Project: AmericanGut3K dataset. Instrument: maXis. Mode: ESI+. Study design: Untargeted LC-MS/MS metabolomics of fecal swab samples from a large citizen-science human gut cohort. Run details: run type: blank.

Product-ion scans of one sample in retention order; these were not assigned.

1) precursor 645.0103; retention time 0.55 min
# m/z | Intensity
123.993 | 18
403.465 | 32
602.033 | 26
603.029 | 19
607.187 | 20
621.407 | 21
623.722 | 18
641.506 | 21
641.734 | 25
645.004 | 100

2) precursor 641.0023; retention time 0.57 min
# m/z | Intensity
204.975 | 11
384.019 | 11
396.962 | 11
513.911 | 11
556.953 | 11
602.017 | 42
619.022 | 13
631.015 | 18
638.947 | 16
640.997 | 100

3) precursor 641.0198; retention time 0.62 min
# m/z | Intensity
158.930 | 45
281.924 | 39
296.898 | 33
317.181 | 38
331.914 | 37
336.014 | 43
435.986 | 32
526.935 | 37
562.023 | 51
602.049 | 100

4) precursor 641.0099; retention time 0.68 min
# m/z | Intensity
354.959 | 25
371.001 | 23
393.972 | 20
484.831 | 19
519.007 | 18
555.828 | 22
563.018 | 25
601.970 | 18
602.031 | 100
641.009 | 55

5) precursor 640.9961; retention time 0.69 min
# m/z | Intensity
192.863 | 24
208.920 | 24
221.940 | 20
227.954 | 29
245.936 | 22
270.805 | 26
333.187 | 24
416.972 | 23
602.020 | 100
604.874 | 21

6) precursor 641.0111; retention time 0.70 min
# m/z | Intensity
119.086 | 35
246.925 | 40
318.049 | 39
352.932 | 33
469.794 | 35
529.739 | 31
538.024 | 60
569.482 | 36
574.502 | 33
602.023 | 100

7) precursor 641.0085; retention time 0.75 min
# m/z | Intensity
168.009 | 91
223.985 | 89
228.014 | 55
243.946 | 68
288.983 | 100
428.811 | 73
439.826 | 75
444.974 | 52
602.038 | 66
623.893 | 64

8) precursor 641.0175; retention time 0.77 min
# m/z | Intensity
183.979 | 85
280.826 | 97
299.903 | 91
302.274 | 82
353.951 | 76
393.958 | 100
456.856 | 88
485.691 | 94
505.779 | 91
540.009 | 79

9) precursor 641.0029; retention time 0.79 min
# m/z | Intensity
322.789 | 60
350.772 | 50
382.982 | 54
455.981 | 58
556.823 | 68
558.007 | 70
580.075 | 70
602.021 | 90
626.051 | 70
641.007 | 100

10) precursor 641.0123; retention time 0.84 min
# m/z | Intensity
83.021 | 21
246.926 | 20
316.937 | 22
371.972 | 27
476.970 | 31
480.918 | 42
504.791 | 21
532.918 | 21
603.008 | 34
641.007 | 100

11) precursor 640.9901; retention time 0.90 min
# m/z | Intensity
245.937 | 26
287.194 | 23
289.995 | 24
393.968 | 30
422.799 | 26
477.979 | 26
489.020 | 31
515.745 | 31
598.789 | 26
602.022 | 100

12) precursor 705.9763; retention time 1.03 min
# m/z | Intensity
223.094 | 11
227.933 | 10
455.985 | 11
521.911 | 10
566.310 | 13
603.018 | 16
644.006 | 100
645.044 | 16
685.964 | 12
705.977 | 58

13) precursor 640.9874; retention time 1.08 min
# m/z | Intensity
208.963 | 72
291.972 | 72
331.005 | 72
485.864 | 100
501.798 | 56
501.974 | 67
514.795 | 67
521.844 | 81
602.006 | 100
619.983 | 72

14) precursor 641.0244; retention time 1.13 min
# m/z | Intensity
200.962 | 30
252.933 | 24
257.049 | 31
429.030 | 34
515.376 | 28
552.917 | 23
595.134 | 22
597.959 | 28
599.978 | 22
602.022 | 100

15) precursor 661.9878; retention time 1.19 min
# m/z | Intensity
117.067 | 12
246.922 | 8
371.969 | 8
495.418 | 12
616.296 | 9
622.034 | 22
640.961 | 11
651.025 | 11
659.985 | 100
661.979 | 23

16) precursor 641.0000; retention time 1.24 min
# m/z | Intensity
355.070 | 32
361.702 | 27
514.826 | 25
538.006 | 25
542.107 | 25
582.028 | 31
602.025 | 100
612.757 | 25
636.926 | 31
641.002 | 56

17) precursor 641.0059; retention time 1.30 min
# m/z | Intensity
125.989 | 29
145.018 | 24
206.976 | 28
243.910 | 23
482.934 | 25
487.032 | 24
528.834 | 25
602.030 | 76
622.005 | 21
641.010 | 100

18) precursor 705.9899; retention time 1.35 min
# m/z | Intensity
213.925 | 7
265.941 | 6
594.365 | 10
622.028 | 15
640.999 | 8
644.010 | 100
644.999 | 11
646.014 | 11
685.989 | 6
705.987 | 39

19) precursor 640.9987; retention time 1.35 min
# m/z | Intensity
336.870 | 28
350.931 | 37
415.966 | 30
442.702 | 28
486.741 | 32
519.984 | 41
599.266 | 38
602.012 | 100
603.033 | 29
604.011 | 29

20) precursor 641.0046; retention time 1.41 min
# m/z | Intensity
229.919 | 30
246.918 | 23
247.933 | 35
425.884 | 25
559.027 | 30
571.393 | 24
602.022 | 100
610.687 | 32
622.048 | 24
640.995 | 58

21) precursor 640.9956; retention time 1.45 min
# m/z | Intensity
216.898 | 45
221.939 | 37
395.400 | 64
532.061 | 52
542.010 | 100
575.841 | 42
577.435 | 45
593.084 | 40
602.015 | 55
639.488 | 46

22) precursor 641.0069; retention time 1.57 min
# m/z | Intensity
292.859 | 56
325.924 | 51
368.976 | 66
477.990 | 98
540.003 | 54
540.826 | 56
556.953 | 56
601.800 | 100
601.974 | 56
602.037 | 90

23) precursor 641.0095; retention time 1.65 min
# m/z | Intensity
268.926 | 31
289.951 | 25
289.988 | 27
336.949 | 23
350.934 | 18
456.022 | 28
480.693 | 20
555.234 | 20
602.019 | 58
641.010 | 100

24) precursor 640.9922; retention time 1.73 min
# m/z | Intensity
174.896 | 34
296.951 | 37
499.848 | 26
522.122 | 44
566.755 | 28
570.808 | 32
587.746 | 31
602.026 | 52
622.034 | 56
641.000 | 100

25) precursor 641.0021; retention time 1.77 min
# m/z | Intensity
183.980 | 36
294.962 | 42
351.963 | 29
377.079 | 28
458.057 | 48
537.520 | 28
544.940 | 28
602.026 | 77
603.036 | 32
641.009 | 100

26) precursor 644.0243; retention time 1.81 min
# m/z | Intensity
248.000 | 36
326.946 | 29
342.419 | 25
358.829 | 22
530.306 | 33
602.022 | 90
603.065 | 24
639.953 | 24
641.012 | 100
641.508 | 68

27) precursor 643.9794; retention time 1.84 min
# m/z | Intensity
232.922 | 27
291.907 | 40
472.844 | 37
582.054 | 49
602.033 | 65
620.074 | 41
623.990 | 33
624.369 | 36
641.008 | 100
641.506 | 97

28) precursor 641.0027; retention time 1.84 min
# m/z | Intensity
265.943 | 32
411.123 | 42
480.917 | 37
513.847 | 31
562.004 | 34
575.948 | 57
586.468 | 36
602.023 | 100
637.965 | 42
640.999 | 78

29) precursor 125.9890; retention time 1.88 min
# m/z | Intensity
81.069 | 7
84.960 | 100
102.969 | 12
120.978 | 9

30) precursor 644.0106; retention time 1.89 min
# m/z | Intensity
180.981 | 3
333.964 | 3
394.946 | 3
420.960 | 3
477.433 | 3
593.752 | 4
622.505 | 4
641.008 | 23
642.011 | 5
644.009 | 100

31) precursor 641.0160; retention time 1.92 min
# m/z | Intensity
187.948 | 26
191.954 | 26
228.916 | 32
334.804 | 35
425.243 | 25
547.557 | 32
562.002 | 35
566.991 | 25
581.426 | 28
602.026 | 100

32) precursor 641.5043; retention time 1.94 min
# m/z | Intensity
177.051 | 49
208.918 | 56
225.885 | 47
324.814 | 46
327.952 | 46
567.177 | 49
575.446 | 68
602.015 | 93
639.836 | 58
641.508 | 100

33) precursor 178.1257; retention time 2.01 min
# m/z | Intensity
119.048 | 25
135.937 | 6
150.017 | 4
155.971 | 4
158.961 | 6
178.123 | 100

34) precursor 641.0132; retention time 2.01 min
# m/z | Intensity
120.996 | 39
210.029 | 27
227.923 | 33
259.880 | 30
324.940 | 33
329.960 | 30
591.930 | 36
602.030 | 100
617.866 | 30
622.026 | 29

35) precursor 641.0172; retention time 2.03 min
# m/z | Intensity
287.955 | 64
331.212 | 46
359.196 | 66
365.297 | 61
370.074 | 44
446.299 | 48
582.024 | 82
586.979 | 62
602.014 | 100
638.088 | 56

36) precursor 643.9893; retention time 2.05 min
# m/z | Intensity
86.097 | 35
247.927 | 36
436.038 | 40
538.013 | 39
563.152 | 32
582.004 | 54
602.032 | 73
603.037 | 55
640.995 | 100
641.494 | 33

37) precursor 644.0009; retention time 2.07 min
# m/z | Intensity
272.938 | 5
539.997 | 6
564.235 | 5
602.018 | 8
640.950 | 4
640.999 | 24
641.514 | 9
641.947 | 5
641.997 | 4
644.011 | 100

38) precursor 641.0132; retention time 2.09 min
# m/z | Intensity
133.054 | 25
168.006 | 29
205.954 | 24
216.009 | 35
247.932 | 25
331.211 | 34
372.865 | 36
413.261 | 29
517.992 | 33
602.028 | 100

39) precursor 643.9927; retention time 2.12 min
# m/z | Intensity
456.983 | 17
523.431 | 21
574.915 | 18
580.082 | 19
589.990 | 26
602.024 | 45
641.006 | 100
641.237 | 27
641.511 | 26
641.995 | 20

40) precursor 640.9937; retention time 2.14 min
# m/z | Intensity
211.055 | 31
231.992 | 32
263.988 | 29
274.928 | 48
309.992 | 29
470.252 | 32
511.914 | 32
602.029 | 50
603.031 | 40
640.998 | 100

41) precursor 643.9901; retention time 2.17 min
# m/z | Intensity
200.982 | 30
270.990 | 22
289.942 | 23
422.163 | 23
474.858 | 24
602.034 | 81
603.048 | 24
633.911 | 26
641.001 | 100
641.280 | 39

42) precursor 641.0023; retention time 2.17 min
# m/z | Intensity
261.068 | 31
320.858 | 20
475.837 | 27
477.967 | 28
582.012 | 22
602.022 | 83
603.026 | 25
638.014 | 22
639.239 | 20
641.004 | 100

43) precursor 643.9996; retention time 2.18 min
# m/z | Intensity
317.959 | 5
531.891 | 7
538.995 | 6
572.811 | 5
588.397 | 5
602.025 | 15
641.003 | 38
641.518 | 19
642.010 | 7
644.009 | 100

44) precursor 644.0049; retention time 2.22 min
# m/z | Intensity
246.969 | 4
414.292 | 5
478.002 | 5
548.677 | 5
559.950 | 5
602.025 | 15
619.840 | 5
640.988 | 11
641.493 | 6
644.012 | 100

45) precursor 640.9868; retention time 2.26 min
# m/z | Intensity
192.883 | 25
246.962 | 28
318.785 | 31
376.972 | 19
414.968 | 21
481.882 | 25
566.940 | 25
602.029 | 36
619.189 | 37
640.995 | 100

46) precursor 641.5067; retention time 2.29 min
# m/z | Intensity
227.058 | 16
272.940 | 16
417.837 | 17
455.987 | 21
475.808 | 20
495.841 | 17
517.991 | 23
578.954 | 19
602.023 | 100
606.728 | 16

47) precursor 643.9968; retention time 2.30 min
# m/z | Intensity
328.927 | 49
329.928 | 62
455.990 | 51
551.155 | 46
562.058 | 45
602.021 | 100
622.563 | 52
640.947 | 68
640.999 | 77
641.501 | 82

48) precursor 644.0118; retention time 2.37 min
# m/z | Intensity
307.955 | 8
341.231 | 8
441.319 | 10
482.872 | 8
564.029 | 8
582.007 | 11
602.022 | 9
640.996 | 13
641.530 | 8
644.007 | 100

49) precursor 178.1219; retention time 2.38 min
# m/z | Intensity
77.005 | 7
117.069 | 7
119.045 | 11
150.012 | 15
151.009 | 6
154.942 | 6
158.964 | 6
168.980 | 9
172.954 | 6
178.124 | 100

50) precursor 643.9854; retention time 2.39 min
# m/z | Intensity
80.948 | 28
212.971 | 32
289.943 | 28
312.990 | 30
468.987 | 28
550.489 | 26
602.019 | 100
641.009 | 63
641.490 | 36
641.999 | 53

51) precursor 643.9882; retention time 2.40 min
# m/z | Intensity
332.892 | 40
371.978 | 41
455.988 | 44
518.005 | 41
526.854 | 40
537.836 | 37
602.016 | 84
602.052 | 64
603.022 | 100
641.502 | 38

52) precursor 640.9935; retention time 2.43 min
# m/z | Intensity
168.064 | 41
187.023 | 44
222.037 | 44
226.958 | 58
282.969 | 58
327.964 | 42
333.076 | 81
401.884 | 44
602.009 | 100
602.060 | 75

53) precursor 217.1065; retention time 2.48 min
# m/z | Intensity
116.969 | 8
134.942 | 10
140.068 | 10
144.076 | 7
151.942 | 13
167.037 | 11
170.150 | 13
174.954 | 9
192.955 | 15
217.104 | 100

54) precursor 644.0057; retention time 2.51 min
# m/z | Intensity
79.023 | 6
290.916 | 4
334.121 | 5
364.802 | 6
389.281 | 6
400.980 | 6
414.961 | 4
602.023 | 20
641.000 | 27
644.013 | 100

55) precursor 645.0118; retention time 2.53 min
# m/z | Intensity
274.934 | 57
336.993 | 59
400.968 | 50
408.760 | 68
438.027 | 50
491.892 | 50
494.956 | 70
498.234 | 82
517.986 | 52
642.004 | 100

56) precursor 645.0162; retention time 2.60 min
# m/z | Intensity
378.806 | 71
435.985 | 88
444.016 | 98
512.403 | 71
544.722 | 74
609.943 | 69
623.839 | 83
630.937 | 100
641.501 | 67
645.020 | 76

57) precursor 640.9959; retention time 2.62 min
# m/z | Intensity
253.089 | 16
407.136 | 17
420.883 | 16
477.981 | 16
523.012 | 17
538.013 | 17
594.064 | 23
602.022 | 48
622.024 | 24
641.004 | 100

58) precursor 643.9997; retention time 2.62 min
# m/z | Intensity
185.985 | 13
345.031 | 11
392.959 | 11
397.048 | 13
401.813 | 12
538.998 | 12
586.199 | 20
602.028 | 28
641.003 | 100
641.504 | 17

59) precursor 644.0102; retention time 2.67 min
# m/z | Intensity
393.915 | 5
491.934 | 5
546.663 | 5
562.002 | 6
566.927 | 5
582.014 | 6
602.020 | 5
641.001 | 20
641.506 | 19
644.010 | 100

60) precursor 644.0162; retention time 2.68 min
# m/z | Intensity
389.017 | 8
518.009 | 10
541.923 | 8
582.015 | 14
590.404 | 9
602.029 | 13
640.848 | 11
640.995 | 9
641.988 | 8
644.014 | 100

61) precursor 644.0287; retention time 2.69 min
# m/z | Intensity
178.959 | 22
203.979 | 23
446.456 | 23
449.154 | 28
549.979 | 24
602.018 | 100
603.017 | 29
606.428 | 30
640.997 | 50
641.507 | 44

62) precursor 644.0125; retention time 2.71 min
# m/z | Intensity
261.954 | 6
311.031 | 5
408.859 | 5
518.007 | 13
540.021 | 6
602.027 | 25
640.929 | 6
641.000 | 38
641.492 | 10
644.015 | 100

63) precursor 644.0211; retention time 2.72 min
# m/z | Intensity
379.836 | 9
397.966 | 9
455.984 | 12
590.013 | 10
598.974 | 10
602.021 | 29
610.854 | 12
615.057 | 9
641.009 | 28
644.019 | 100

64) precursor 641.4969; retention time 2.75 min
# m/z | Intensity
241.232 | 59
363.118 | 61
373.944 | 57
477.991 | 67
599.102 | 80
600.931 | 59
602.008 | 91
602.042 | 96
603.025 | 100
641.503 | 81

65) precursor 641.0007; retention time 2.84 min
# m/z | Intensity
179.012 | 34
316.826 | 22
440.138 | 25
470.091 | 29
509.941 | 23
563.945 | 32
602.028 | 68
615.036 | 21
637.990 | 25
641.003 | 100

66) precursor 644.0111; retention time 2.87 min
# m/z | Intensity
161.153 | 8
229.064 | 5
276.147 | 7
444.486 | 6
455.073 | 6
578.479 | 6
602.032 | 22
617.976 | 10
641.004 | 36
644.007 | 100

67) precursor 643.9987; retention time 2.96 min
# m/z | Intensity
242.911 | 52
248.982 | 45
271.932 | 50
285.938 | 65
325.006 | 50
580.311 | 77
602.016 | 47
641.008 | 50
641.242 | 100
641.498 | 88

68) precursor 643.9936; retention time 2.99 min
# m/z | Intensity
449.739 | 45
456.983 | 40
477.995 | 42
602.023 | 37
603.028 | 84
607.979 | 42
616.894 | 37
621.966 | 45
641.022 | 100
642.021 | 40

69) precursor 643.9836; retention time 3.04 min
# m/z | Intensity
245.932 | 47
270.003 | 45
333.856 | 47
391.039 | 56
433.432 | 74
584.308 | 45
601.963 | 56
602.012 | 61
602.036 | 67
641.012 | 100

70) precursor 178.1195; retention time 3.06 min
# m/z | Intensity
119.048 | 11
154.939 | 5
164.988 | 7
165.985 | 8
178.122 | 100

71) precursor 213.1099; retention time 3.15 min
# m/z | Intensity
143.994 | 15
161.885 | 5
167.083 | 9
168.108 | 8
194.982 | 6
195.122 | 12
199.054 | 10
210.936 | 14
213.110 | 100

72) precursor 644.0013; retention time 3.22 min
# m/z | Intensity
148.981 | 10
158.971 | 10
307.953 | 9
373.966 | 8
541.002 | 9
550.859 | 8
599.974 | 8
602.026 | 13
602.056 | 14
644.010 | 100

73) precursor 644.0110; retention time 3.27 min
# m/z | Intensity
164.984 | 6
177.037 | 7
509.395 | 6
602.027 | 9
610.983 | 6
636.014 | 6
641.004 | 16
641.503 | 11
642.017 | 6
644.011 | 100

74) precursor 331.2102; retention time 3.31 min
# m/z | Intensity
117.073 | 5
143.051 | 5
194.989 | 4
218.889 | 5
269.298 | 5
305.052 | 5
306.200 | 5
307.143 | 5
329.199 | 11
331.207 | 100

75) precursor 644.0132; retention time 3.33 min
# m/z | Intensity
163.019 | 10
263.063 | 12
321.868 | 10
511.999 | 12
538.022 | 10
580.213 | 9
601.002 | 11
602.027 | 26
641.016 | 17
644.012 | 100

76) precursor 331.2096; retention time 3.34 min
# m/z | Intensity
121.102 | 7
127.040 | 6
137.977 | 6
153.129 | 6
187.118 | 6
288.193 | 7
289.007 | 6
329.148 | 6
329.195 | 26
331.208 | 100

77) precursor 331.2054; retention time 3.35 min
# m/z | Intensity
98.988 | 4
152.122 | 6
205.937 | 5
214.911 | 6
273.128 | 5
274.256 | 4
283.915 | 5
295.903 | 7
329.195 | 14
331.206 | 100

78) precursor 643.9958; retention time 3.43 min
# m/z | Intensity
169.006 | 91
172.955 | 65
256.043 | 60
351.989 | 67
356.832 | 100
363.109 | 72
364.841 | 84
435.983 | 67
602.002 | 63
641.002 | 98

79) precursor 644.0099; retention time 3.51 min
# m/z | Intensity
81.031 | 9
184.970 | 8
413.977 | 9
438.886 | 9
517.998 | 7
541.955 | 8
582.720 | 8
602.033 | 12
603.049 | 9
644.004 | 100

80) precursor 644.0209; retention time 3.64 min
# m/z | Intensity
199.022 | 25
478.974 | 26
534.175 | 33
582.011 | 25
585.927 | 27
590.540 | 39
599.007 | 27
602.017 | 31
640.952 | 37
641.000 | 100

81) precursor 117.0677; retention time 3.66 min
# m/z | Intensity
92.945 | 12
115.054 | 59
117.071 | 100

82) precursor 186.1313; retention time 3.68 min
# m/z | Intensity
106.008 | 7
117.982 | 8
127.092 | 20
145.104 | 39
163.113 | 100
164.120 | 23
179.986 | 9
181.122 | 34
181.981 | 9
186.129 | 26

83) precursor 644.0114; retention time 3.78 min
# m/z | Intensity
235.903 | 12
256.094 | 9
359.076 | 11
362.832 | 11
540.070 | 9
580.896 | 9
602.016 | 13
641.020 | 19
641.510 | 9
644.009 | 100

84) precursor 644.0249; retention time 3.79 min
# m/z | Intensity
356.231 | 98
395.050 | 100
395.804 | 70
400.941 | 77
503.401 | 93
529.224 | 81
545.095 | 74
577.935 | 74
602.014 | 95
641.503 | 86

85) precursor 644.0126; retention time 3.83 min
# m/z | Intensity
149.024 | 13
220.828 | 10
250.016 | 10
338.045 | 10
382.201 | 12
410.348 | 14
602.026 | 14
603.012 | 11
641.002 | 15
644.010 | 100

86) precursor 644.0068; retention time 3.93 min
# m/z | Intensity
233.126 | 9
289.870 | 7
520.881 | 8
547.754 | 7
581.927 | 7
602.253 | 8
640.968 | 7
641.009 | 10
641.503 | 9
644.011 | 100

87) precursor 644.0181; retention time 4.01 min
# m/z | Intensity
115.111 | 9
188.920 | 11
234.974 | 11
291.985 | 11
345.009 | 11
457.002 | 10
493.010 | 9
535.997 | 9
554.303 | 12
644.010 | 100

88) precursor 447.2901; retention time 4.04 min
# m/z | Intensity
211.021 | 4
225.053 | 5
245.004 | 5
269.059 | 4
293.927 | 4
395.934 | 4
412.327 | 4
417.015 | 11
434.849 | 4
447.292 | 100

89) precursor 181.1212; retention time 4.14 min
# m/z | Intensity
121.064 | 7
135.115 | 19
139.073 | 7
145.095 | 5
148.091 | 8
159.005 | 7
163.110 | 19
181.120 | 100

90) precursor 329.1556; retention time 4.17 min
# m/z | Intensity
105.068 | 6
139.003 | 7
143.051 | 7
165.119 | 6
280.976 | 7
283.153 | 11
293.214 | 6
319.080 | 6
327.211 | 6
329.156 | 100

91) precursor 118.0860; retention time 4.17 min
# m/z | Intensity
115.045 | 7
118.086 | 100

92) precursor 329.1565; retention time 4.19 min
# m/z | Intensity
200.012 | 10
239.934 | 11
270.947 | 9
283.148 | 24
288.875 | 9
289.258 | 14
291.065 | 10
307.205 | 12
327.176 | 10
329.157 | 100

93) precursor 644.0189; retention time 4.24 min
# m/z | Intensity
123.080 | 11
267.766 | 16
270.918 | 12
273.229 | 8
488.873 | 9
554.943 | 9
602.008 | 14
602.044 | 16
641.013 | 12
644.013 | 100

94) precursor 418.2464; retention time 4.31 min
# m/z | Intensity
149.021 | 31
223.998 | 34
231.022 | 37
254.967 | 32
313.206 | 49
321.199 | 31
325.037 | 35
371.236 | 61
400.988 | 55
418.247 | 100

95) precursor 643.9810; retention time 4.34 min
# m/z | Intensity
216.978 | 71
264.980 | 66
397.000 | 100
490.064 | 63
550.875 | 94
576.986 | 66
582.036 | 71
589.116 | 86
619.857 | 94
641.037 | 74

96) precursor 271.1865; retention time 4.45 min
# m/z | Intensity
131.086 | 9
136.929 | 6
137.092 | 10
161.137 | 10
199.021 | 10
203.037 | 6
211.070 | 7
248.898 | 9
255.180 | 11
271.188 | 100

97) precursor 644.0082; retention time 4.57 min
# m/z | Intensity
85.095 | 12
292.056 | 13
380.855 | 13
418.865 | 13
519.008 | 8
599.938 | 10
600.021 | 9
600.959 | 9
639.984 | 12
644.010 | 100

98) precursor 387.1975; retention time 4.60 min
# m/z | Intensity
115.073 | 7
120.082 | 7
180.997 | 9
206.967 | 8
341.198 | 13
343.203 | 8
356.989 | 9
376.702 | 9
383.704 | 8
387.196 | 100

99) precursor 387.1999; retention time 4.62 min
# m/z | Intensity
87.041 | 6
117.059 | 4
189.162 | 4
283.144 | 4
341.194 | 4
356.982 | 4
363.004 | 6
369.055 | 5
378.005 | 5
387.198 | 100

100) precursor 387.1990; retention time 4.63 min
# m/z | Intensity
168.974 | 4
181.123 | 4
288.987 | 4
292.990 | 6
301.072 | 5
325.201 | 6
341.190 | 21
348.135 | 5
354.866 | 5
387.198 | 100
